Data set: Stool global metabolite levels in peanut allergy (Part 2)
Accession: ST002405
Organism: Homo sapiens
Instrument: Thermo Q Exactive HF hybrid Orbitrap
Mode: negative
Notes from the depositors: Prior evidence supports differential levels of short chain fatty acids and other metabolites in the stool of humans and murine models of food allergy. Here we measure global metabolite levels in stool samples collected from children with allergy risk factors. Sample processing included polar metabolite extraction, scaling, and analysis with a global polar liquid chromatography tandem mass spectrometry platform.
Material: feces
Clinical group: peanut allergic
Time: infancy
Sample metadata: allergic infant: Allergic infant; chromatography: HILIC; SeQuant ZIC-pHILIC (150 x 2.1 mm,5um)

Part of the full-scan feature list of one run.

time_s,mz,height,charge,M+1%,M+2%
241,116.0708,6.9e4,-,-,-
241,164.0348,5.1e4,-,-,-
243,91.0221,2.1e5,-,-,-
243,101.0598,1.1e5,-,-,-
243,93.0179,6.7e4,-,-,-
243,115.0393,6.6e4,-,-,-
243,282.1426,5.5e4,-,-,-
244,250.1011,3.4e5,-,-,-
244,165.0935,2.8e5,-,-,-
244,111.0192,8.4e4,-,-,-
244,92.0206,6.8e4,-,-,-
246,106.0402,1.7e5,-,-,-
246,232.0647,8.8e4,-,-,-
246,129.0551,8.7e4,-,-,-
246,90.9703,6.5e4,-,-,-
246,232.0542,5.2e4,-,-,-
247,87.0440,2.4e5,-,-,-
247,211.0833,2.4e5,1,11,-
247,189.0764,2.4e5,-,-,-
247,244.1179,1.2e5,-,-,-
247,165.0922,9.7e4,-,-,-
248,144.9749,3.2e5,-,-,-
248,130.0868,1.0e5,-,-,-
250,179.0570,1.1e5,-,-,-
250,229.0720,7.0e4,-,-,-
250,119.0496,6.3e4,-,-,-
250,281.2485,5.9e4,-,-,-
251,242.0127,1.2e5,1,24,-
251,153.0316,7.6e4,-,-,-
251,156.0296,7.5e4,-,-,-
252,300.3525,8.0e4,-,-,-
252,98.0238,5.7e4,-,-,-
253,188.9389,9.5e4,-,-,-
253,90.9705,5.6e4,-,-,-
255,80.0107,6.9e4,-,-,-
255,194.0487,6.3e4,-,-,-
255,129.0605,5.4e4,-,-,-
255,95.9792,4.8e4,-,-,-
256,167.0344,5.1e4,-,-,-
258,145.0191,3.5e5,1,15,-
